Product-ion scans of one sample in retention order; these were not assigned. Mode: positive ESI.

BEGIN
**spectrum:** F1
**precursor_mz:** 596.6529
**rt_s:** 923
{579.4125, 100}
{580.4755, 35}
{577.5377, 22}
{327.3014, 3}
END

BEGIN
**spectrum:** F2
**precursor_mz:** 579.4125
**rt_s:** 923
{327.2658, 100}
{385.4588, 51}
{133.1108, 34}
{341.2216, 28}
{177.2115, 28}
{221.1784, 19}
{491.4244, 18}
{535.3800, 14}
{297.3384, 11}
{309.2923, 11}
{328.3173, 10}
{265.2574, 10}
{384.7924, 9}
{383.3578, 9}
{239.2320, 7}
{339.3834, 7}
{533.5794, 5}
{492.5671, 5}
END

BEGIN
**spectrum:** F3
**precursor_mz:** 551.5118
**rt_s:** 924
{327.2813, 100}
{357.2592, 60}
{133.1357, 41}
{313.2770, 39}
{177.2054, 25}
{463.5285, 24}
{221.1514, 18}
{507.4306, 17}
{358.3187, 14}
{328.3280, 13}
{309.2808, 11}
{265.2226, 10}
{314.2966, 7}
{283.2898, 6}
{239.2034, 5}
{508.5660, 5}
{464.5691, 5}
{419.4153, 4}
END

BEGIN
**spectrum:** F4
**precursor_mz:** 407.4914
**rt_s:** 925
{361.4190, 100}
{405.2982, 17}
{362.4105, 14}
END

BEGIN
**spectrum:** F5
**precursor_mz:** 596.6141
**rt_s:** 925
{579.4156, 100}
{580.6157, 30}
{577.5454, 16}
END

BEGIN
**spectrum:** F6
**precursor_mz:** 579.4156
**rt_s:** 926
{327.2393, 100}
{385.2418, 73}
{133.0762, 41}
{177.2282, 38}
{341.3382, 33}
{491.5262, 23}
{535.4789, 21}
{221.1670, 20}
{328.3685, 17}
{309.2230, 14}
{386.3998, 13}
{297.3195, 13}
{265.2695, 11}
{383.2117, 9}
{239.2727, 7}
{492.6008, 6}
{536.6586, 6}
{339.3500, 5}
END

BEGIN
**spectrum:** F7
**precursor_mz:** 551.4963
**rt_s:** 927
{327.3434, 100}
{357.2873, 68}
{133.1508, 42}
{463.4973, 25}
{221.1910, 22}
{507.5015, 19}
{358.3651, 13}
{328.2821, 12}
{265.1299, 12}
{309.1954, 10}
{508.5630, 6}
{239.1550, 6}
{283.2703, 4}
{225.0161, 4}
{266.2660, 4}
{117.0610, 4}
{532.8044, 4}
{445.2339, 3}
END

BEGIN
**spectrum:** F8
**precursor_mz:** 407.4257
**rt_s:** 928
{360.4095, 100}
{361.3766, 26}
{405.2647, 7}
END

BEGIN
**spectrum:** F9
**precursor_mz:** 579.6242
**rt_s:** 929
{327.2206, 100}
{385.2684, 58}
{133.0706, 36}
{341.3009, 32}
{177.1900, 30}
{221.1788, 23}
{491.4750, 22}
{328.3068, 16}
{535.4750, 15}
{386.3856, 15}
{309.2740, 12}
{297.3263, 10}
{265.2169, 10}
{492.5548, 8}
{383.3249, 8}
{342.3638, 6}
{239.1843, 6}
{283.1924, 5}
END

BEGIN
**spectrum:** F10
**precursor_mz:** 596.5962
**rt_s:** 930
{579.4749, 100}
{580.4924, 31}
{577.5472, 17}
END

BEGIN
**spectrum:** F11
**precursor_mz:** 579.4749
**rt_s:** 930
{327.2475, 100}
{385.2728, 63}
{133.0673, 39}
{341.3036, 38}
{177.1752, 32}
{491.4891, 27}
{221.2626, 20}
{535.5327, 17}
{328.3351, 14}
{309.3170, 12}
{265.3302, 11}
{297.3377, 11}
{386.3945, 10}
{239.2758, 7}
{283.3542, 7}
{383.3018, 6}
{536.6218, 6}
{492.5071, 5}
END

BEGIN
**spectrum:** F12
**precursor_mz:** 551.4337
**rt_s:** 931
{327.2962, 100}
{357.3083, 60}
{133.1671, 41}
{313.3790, 35}
{463.4388, 24}
{221.2746, 22}
{507.4799, 17}
{328.3074, 13}
{309.1989, 12}
{358.3828, 11}
{265.2927, 9}
{283.2487, 7}
{269.2721, 6}
{239.2416, 6}
{464.5086, 5}
{419.3991, 4}
END

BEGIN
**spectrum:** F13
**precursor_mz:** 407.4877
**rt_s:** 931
{360.3850, 100}
{361.4164, 26}
{405.2274, 15}
END

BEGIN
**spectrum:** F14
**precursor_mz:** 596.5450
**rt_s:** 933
{579.4702, 100}
{580.4928, 32}
{577.5023, 17}
{327.2737, 3}
END

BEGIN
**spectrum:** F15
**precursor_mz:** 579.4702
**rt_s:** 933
{327.2855, 100}
{385.3672, 51}
{133.1387, 39}
{341.3508, 33}
{177.1605, 25}
{491.5430, 19}
{221.1902, 19}
{535.5615, 14}
{309.2498, 14}
{383.3322, 12}
{328.2917, 12}
{265.1338, 11}
{386.4368, 11}
{297.3704, 10}
{239.1977, 6}
{492.5687, 5}
{283.3283, 5}
{342.4193, 4}
END

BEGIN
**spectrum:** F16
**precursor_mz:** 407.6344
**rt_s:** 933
{360.4143, 100}
{361.3819, 25}
{405.2964, 12}
END

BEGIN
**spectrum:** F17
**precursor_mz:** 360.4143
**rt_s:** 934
{360.4115, 100}
{323.0540, 12}
{330.3410, 5}
END

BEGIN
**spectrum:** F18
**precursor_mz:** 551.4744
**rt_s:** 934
{327.3277, 100}
{357.2469, 68}
{313.2795, 35}
{177.1334, 32}
{221.1303, 21}
{463.4721, 20}
{507.5131, 18}
{265.1795, 12}
{358.2590, 11}
{309.3177, 10}
{283.3097, 7}
{117.1553, 6}
{508.5661, 5}
{239.2050, 5}
END

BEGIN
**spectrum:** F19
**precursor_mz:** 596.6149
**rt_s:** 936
{579.4656, 100}
{580.5762, 33}
{577.5715, 16}
END

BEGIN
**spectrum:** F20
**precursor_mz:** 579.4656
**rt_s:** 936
{327.2406, 100}
{385.3167, 59}
{133.1532, 37}
{341.2844, 36}
{177.1413, 30}
{491.4998, 21}
{221.1869, 20}
{535.4434, 15}
{386.3481, 14}
{328.2541, 13}
{309.2603, 13}
{265.2427, 13}
{297.3488, 12}
{492.5282, 9}
{342.3960, 8}
{383.2619, 8}
{283.2508, 7}
{384.7024, 6}
END

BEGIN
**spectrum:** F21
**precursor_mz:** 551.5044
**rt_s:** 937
{327.3367, 100}
{357.2094, 66}
{133.1427, 39}
{313.2738, 36}
{463.5213, 21}
{221.1931, 20}
{507.5578, 19}
{358.4410, 14}
{328.3965, 13}
{265.0912, 13}
{309.2300, 11}
{239.2818, 7}
{283.3118, 7}
{117.0994, 6}
{508.6845, 5}
{464.5606, 4}
{225.2387, 4}
{161.1719, 3}
END

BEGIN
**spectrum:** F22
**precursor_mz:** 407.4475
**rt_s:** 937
{360.3924, 100}
{361.4117, 23}
{405.2917, 21}
{362.3876, 4}
END

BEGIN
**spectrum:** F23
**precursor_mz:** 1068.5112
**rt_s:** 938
{1051.2494, 100}
{603.1639, 65}
{965.1788, 57}
{689.2001, 54}
{1033.4330, 41}
{775.2628, 40}
{517.1609, 39}
{431.2865, 35}
{406.4724, 35}
{345.0978, 31}
{813.7161, 31}
{1052.3014, 29}
{535.3466, 28}
{707.2618, 25}
{604.2351, 25}
{621.2125, 24}
{861.2224, 20}
{776.3832, 20}
END

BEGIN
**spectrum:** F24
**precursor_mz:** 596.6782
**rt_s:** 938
{579.5577, 100}
{580.5340, 34}
{577.4683, 17}
{578.6467, 8}
{327.3414, 4}
END

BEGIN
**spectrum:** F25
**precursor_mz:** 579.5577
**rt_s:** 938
{327.3275, 100}
{385.2925, 55}
{341.3353, 27}
{491.4877, 24}
{221.2156, 15}
{535.4612, 14}
{386.3639, 13}
{328.2974, 12}
{309.2993, 12}
{265.1969, 9}
{383.2014, 7}
{536.5972, 6}
{239.2135, 4}
{489.5095, 4}
{492.5661, 4}
END

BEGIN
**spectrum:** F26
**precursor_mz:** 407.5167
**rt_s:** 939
{360.3598, 100}
{405.3139, 18}
END

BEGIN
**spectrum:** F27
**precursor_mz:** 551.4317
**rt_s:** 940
{327.2111, 100}
{357.3379, 65}
{133.1393, 41}
{313.2805, 30}
{177.2061, 27}
{463.4605, 21}
{221.1902, 20}
{507.5266, 17}
{358.4197, 13}
{265.2921, 11}
{328.2849, 11}
{309.2910, 10}
{269.2387, 9}
{314.3550, 8}
{508.5299, 6}
{464.3112, 5}
{239.2983, 5}
{283.2227, 5}
END

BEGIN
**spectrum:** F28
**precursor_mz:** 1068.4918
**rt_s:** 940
{1051.1754, 100}
{689.2283, 59}
{965.2584, 58}
{603.1892, 56}
{517.3134, 55}
{775.2834, 46}
{813.6458, 45}
{431.1413, 43}
{1052.2083, 35}
{406.3994, 33}
{947.1266, 33}
{1033.3062, 32}
{345.1673, 32}
{861.2806, 32}
{707.2787, 31}
{621.3251, 24}
{449.1374, 22}
{814.7523, 20}
END

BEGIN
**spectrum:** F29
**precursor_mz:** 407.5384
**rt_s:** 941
{360.4178, 100}
{361.4340, 24}
{405.2220, 18}
{362.3493, 3}
END

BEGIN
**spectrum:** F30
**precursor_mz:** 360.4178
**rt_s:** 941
{291.9377, 100}
{345.3959, 33}
END

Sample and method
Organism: Halalkaliarchaeum desulfuricum
Acquired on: LTQ XL
Sample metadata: material: archaeal biomass lipid extract; setting: hypersaline lake isolate
Project: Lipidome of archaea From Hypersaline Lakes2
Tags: amylolytic natronoarchaea, sulfur-respiring haloarchaea, hypersaline lakes, lipids, archaea
Accession: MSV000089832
